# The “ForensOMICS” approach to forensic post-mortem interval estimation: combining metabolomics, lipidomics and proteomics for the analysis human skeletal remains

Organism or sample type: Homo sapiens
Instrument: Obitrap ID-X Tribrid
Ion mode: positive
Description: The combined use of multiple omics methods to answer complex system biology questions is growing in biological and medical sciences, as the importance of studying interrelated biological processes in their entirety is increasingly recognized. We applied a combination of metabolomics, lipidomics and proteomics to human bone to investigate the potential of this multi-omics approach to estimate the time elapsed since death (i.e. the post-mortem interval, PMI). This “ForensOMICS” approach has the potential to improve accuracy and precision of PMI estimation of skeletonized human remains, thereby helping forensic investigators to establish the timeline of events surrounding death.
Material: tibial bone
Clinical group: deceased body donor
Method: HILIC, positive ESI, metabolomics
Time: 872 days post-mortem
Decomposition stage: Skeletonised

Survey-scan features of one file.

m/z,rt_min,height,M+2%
614.4828,5.97,9.7e4,-
506.3917,5.97,9.6e4,-
445.2880,5.97,9.4e4,-
596.5088,5.97,9.3e4,-
568.4774,5.97,8.5e4,-
754.4734,5.97,8.4e4,-
688.4339,5.97,8.3e4,-
921.6901,5.97,8.2e4,-
437.2355,5.97,8.2e4,-
523.6690,5.97,8.2e4,-
909.6222,5.97,7.6e4,-
612.7598,5.97,7.3e4,-
386.2036,5.97,7.3e4,-
697.4398,5.97,7.1e4,-
640.4032,5.97,7.0e4,-
708.5104,5.97,6.7e4,-
602.9436,5.97,6.7e4,-
892.5395,5.97,6.6e4,-
600.4680,5.97,6.5e4,-
688.4854,5.97,6.0e4,-
655.4130,5.97,6.0e4,-
627.1008,5.97,5.9e4,-
467.8025,5.97,5.6e4,-
130.0972,5.99,3.3e5,-
734.5203,6.01,2.2e5,-
552.3510,6.01,2.2e5,-
173.4592,6.01,1.9e5,-
563.7366,6.01,1.5e5,-
364.1500,6.01,1.3e5,-
565.3597,6.01,1.0e5,-
673.4958,6.01,8.7e4,-
757.0338,6.01,8.5e4,-
302.2320,6.01,8.4e4,-
231.1448,6.01,8.1e4,-
461.2117,6.01,7.9e4,-
292.1263,6.01,7.7e4,-
837.0889,6.01,7.7e4,-
822.5725,6.01,7.3e4,-
439.2298,6.01,7.2e4,-
550.9197,6.01,7.1e4,-
597.0461,6.01,7.0e4,-
595.5875,6.01,6.3e4,-
866.5988,6.01,6.1e4,-
842.5249,6.01,6.1e4,-
859.1024,6.01,6.0e4,-
705.5122,6.01,5.6e4,-
430.2645,6.01,5.5e4,-
116.1067,6.04,1.3e5,-
272.1236,6.04,1.3e5,-
174.1485,6.04,6.8e4,-
129.0655,6.05,8.2e4,-
286.1393,6.05,6.0e4,-
197.0917,6.05,5.9e4,-
112.0866,6.07,3.8e5,-
294.1055,6.07,8.0e4,-
126.0546,6.09,5.0e5,-
231.1698,6.09,8.0e4,-
315.2273,6.14,1.4e5,-
130.0861,6.15,8.4e4,-
147.1125,6.17,1.7e5,-
131.1005,6.18,5.0e5,-
523.3349,6.18,3.1e5,-
799.5565,6.18,2.5e5,-
256.1287,6.18,2.1e5,-
563.4024,6.18,2.1e5,-
239.1022,6.18,1.7e5,-
607.7628,6.18,1.5e5,-
621.7697,6.18,1.5e5,-
636.4451,6.18,1.1e5,-
252.0950,6.18,1.0e5,-
131.0942,6.18,9.5e4,-
735.0216,6.18,8.9e4,-
519.0420,6.18,8.4e4,-
480.4257,6.18,8.1e4,-
539.2818,6.18,7.8e4,-
274.2736,6.18,7.8e4,-
583.7433,6.18,5.9e4,-
383.3276,6.18,5.7e4,-
201.0978,6.19,9.0e4,-
146.1172,6.19,7.7e4,-
278.1106,6.19,2.0e5,-
173.4599,6.21,1.5e5,-
196.0688,6.21,9.1e4,-
388.2543,6.22,6.0e5,-
711.5037,6.22,5.6e5,-
645.4645,6.22,5.6e5,-
520.3320,6.22,5.5e5,-
791.5584,6.22,5.4e5,-
579.4253,6.22,4.8e5,-
689.9923,6.22,4.3e5,-
709.4443,6.22,4.3e5,-
643.4049,6.22,4.3e5,-
813.5715,6.22,4.1e5,-
687.4310,6.22,3.9e5,-
535.3993,6.22,3.6e5,-
344.2277,6.22,3.4e5,-
777.5425,6.22,3.3e5,-
753.4698,6.22,3.3e5,-
748.5353,6.22,3.1e5,-
594.4441,6.22,2.9e5,-
204.1590,6.22,2.8e5,-
599.3788,6.22,2.8e5,-
577.3659,6.22,2.7e5,-
145.0968,6.22,2.7e5,-
857.5975,6.22,2.4e5,-
607.0940,6.22,2.1e5,-
948.7174,6.22,2.0e5,-
149.1281,6.22,1.8e5,-
880.1123,6.22,1.8e5,-
756.5325,6.22,1.7e5,-
772.6130,6.22,1.7e5,-
563.7361,6.22,1.7e5,-
821.5690,6.22,1.7e5,-
304.2992,6.22,1.7e5,-
482.4047,6.22,1.6e5,-
513.8882,6.22,1.6e5,-
467.3007,6.22,1.6e5,-
558.4164,6.22,1.6e5,-
533.3396,6.22,1.6e5,-
841.5216,6.22,1.6e5,-
728.5872,6.22,1.5e5,-
696.4367,6.22,1.5e5,-
180.1015,6.22,1.5e5,-
489.3136,6.22,1.4e5,-
305.1565,6.22,1.4e5,-
327.2007,6.22,1.4e5,-
863.5350,6.22,1.4e5,-
640.5347,6.22,1.4e5,-
553.7242,6.22,1.3e5,-
597.0458,6.22,1.3e5,-
592.4186,6.22,1.3e5,-
684.5611,6.22,1.2e5,-
582.3705,6.22,1.2e5,-
568.3998,6.22,1.2e5,-
556.4410,6.22,9.9e4,-
494.3184,6.22,9.8e4,-
524.4513,6.22,9.5e4,-
622.4403,6.22,9.4e4,-
349.1830,6.22,9.1e4,-
837.0896,6.22,8.5e4,-
653.4131,6.22,8.3e4,-
612.5036,6.22,7.6e4,-
512.4150,6.22,7.2e4,-
605.8178,6.22,7.1e4,-
284.2061,6.22,6.6e4,-
261.1304,6.22,6.5e4,-
945.6503,6.22,5.7e4,-
705.5127,6.22,5.6e4,-
330.1652,6.22,5.5e4,-
437.2356,6.22,5.5e4,-
828.5139,6.22,5.4e4,-
733.5169,6.23,5.8e5,-
564.3580,6.23,4.9e5,-
731.4573,6.23,4.4e5,-
273.2168,6.23,4.3e5,-
621.3918,6.23,4.1e5,-
835.5844,6.23,4.0e5,-
523.0002,6.23,3.9e5,-
756.0314,6.23,3.9e5,-
775.4831,6.23,3.2e5,-
493.6498,6.23,2.9e5,-
326.3776,6.23,2.9e5,-
665.9200,6.23,2.8e5,-
797.4964,6.23,2.7e5,-
799.5559,6.23,2.4e5,-
820.0103,6.23,2.3e5,-
555.3526,6.23,2.3e5,-
596.3770,6.23,2.2e5,-
611.3870,6.23,1.9e5,-
511.3266,6.23,1.8e5,-
479.3091,6.23,1.7e5,-
534.0515,6.23,1.7e5,-
705.0104,6.23,1.6e5,-
526.4307,6.23,1.5e5,-
539.0489,6.23,1.5e5,-
788.6076,6.23,1.5e5,-
423.2750,6.23,1.4e5,-
597.7497,6.23,1.2e5,-
865.5950,6.23,1.2e5,-
771.0505,6.23,1.2e5,-
682.9982,6.23,1.2e5,-
844.0838,6.23,1.2e5,-
571.3077,6.23,1.2e5,-
817.6425,6.23,1.2e5,-
271.1396,6.23,1.1e5,-
508.4564,6.23,1.1e5,-
609.3867,6.23,1.1e5,-
861.6689,6.23,1.1e5,-
232.1903,6.23,1.1e5,-
452.3942,6.23,1.0e5,-
254.1129,6.23,1.0e5,-
833.6366,6.23,1.0e5,-
923.6374,6.23,1.0e5,-
496.4201,6.23,1.0e5,-
902.6260,6.23,1.0e5,-
921.6897,6.23,9.7e4,-
641.0717,6.23,9.6e4,-
483.8778,6.23,9.6e4,-
656.5296,6.23,9.5e4,-
666.4673,6.23,9.4e4,-
